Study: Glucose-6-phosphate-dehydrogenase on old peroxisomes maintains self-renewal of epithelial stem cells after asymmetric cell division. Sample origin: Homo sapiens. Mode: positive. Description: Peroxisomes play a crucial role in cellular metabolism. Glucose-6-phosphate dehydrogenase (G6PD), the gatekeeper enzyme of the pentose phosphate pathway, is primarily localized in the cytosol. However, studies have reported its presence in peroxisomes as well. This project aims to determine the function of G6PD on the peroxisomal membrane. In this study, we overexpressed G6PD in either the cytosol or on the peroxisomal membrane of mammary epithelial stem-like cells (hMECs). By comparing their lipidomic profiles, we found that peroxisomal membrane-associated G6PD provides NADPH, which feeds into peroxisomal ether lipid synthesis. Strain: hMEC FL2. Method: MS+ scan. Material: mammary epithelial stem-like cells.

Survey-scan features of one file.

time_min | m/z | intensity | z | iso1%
0.41 | 430.200 | 1.4e3 | - | -
0.68 | 423.100 | 3.8e3 | - | -
0.68 | 569.000 | 3.6e3 | - | -
0.81 | 433.100 | 4.9e3 | - | -
1.39 | 457.200 | 2.5e4 | - | -
1.42 | 427.200 | 2.7e3 | - | -
1.46 | 660.400 | 3.8e3 | - | -
1.49 | 616.400 | 5.9e3 | - | -
1.63 | 528.400 | 8.9e3 | - | -
1.76 | 484.400 | 7.0e3 | - | -
1.90 | 452.400 | 3.4e3 | - | -
1.97 | 586.400 | 4.5e3 | - | -
1.97 | 428.200 | 2.6e3 | - | -
2.14 | 498.400 | 3.9e3 | - | -
2.20 | 411.200 | 2.1e3 | - | -
2.37 | 413.200 | 1.7e3 | - | -
2.88 | 509.200 | 5.0e3 | - | -
3.05 | 973.700 | 4.6e3 | - | -
3.32 | 411.200 | 4.0e3 | - | -
3.36 | 531.400 | 1.1e4 | - | -
3.36 | 429.200 | 2.2e3 | - | -
3.49 | 428.100 | 5.8e3 | - | -
3.56 | 428.200 | 4.0e3 | - | -
3.87 | 528.400 | 2.6e3 | - | -
3.93 | 530.400 | 8.3e3 | - | -
4.24 | 427.200 | 2.0e3 | - | -
4.61 | 413.200 | 2.0e3 | - | -
4.78 | 530.400 | 3.0e3 | - | -
5.05 | 554.100 | 6.1e3 | - | -
5.05 | 403.200 | 3.5e3 | - | -
5.08 | 424.200 | 3.1e3 | - | -
5.49 | 424.200 | 2.5e3 | - | -
5.63 | 402.200 | 2.1e3 | - | -
5.66 | 414.100 | 1.3e3 | - | -
5.87 | 450.400 | 2.9e3 | - | -
5.97 | 530.400 | 1.3e3 | - | -
6.44 | 630.100 | 5.6e3 | - | -
6.47 | 476.400 | 2.4e3 | - | -
6.51 | 413.200 | 4.3e4 | 1 | 25
6.51 | 429.200 | 9.6e3 | - | -
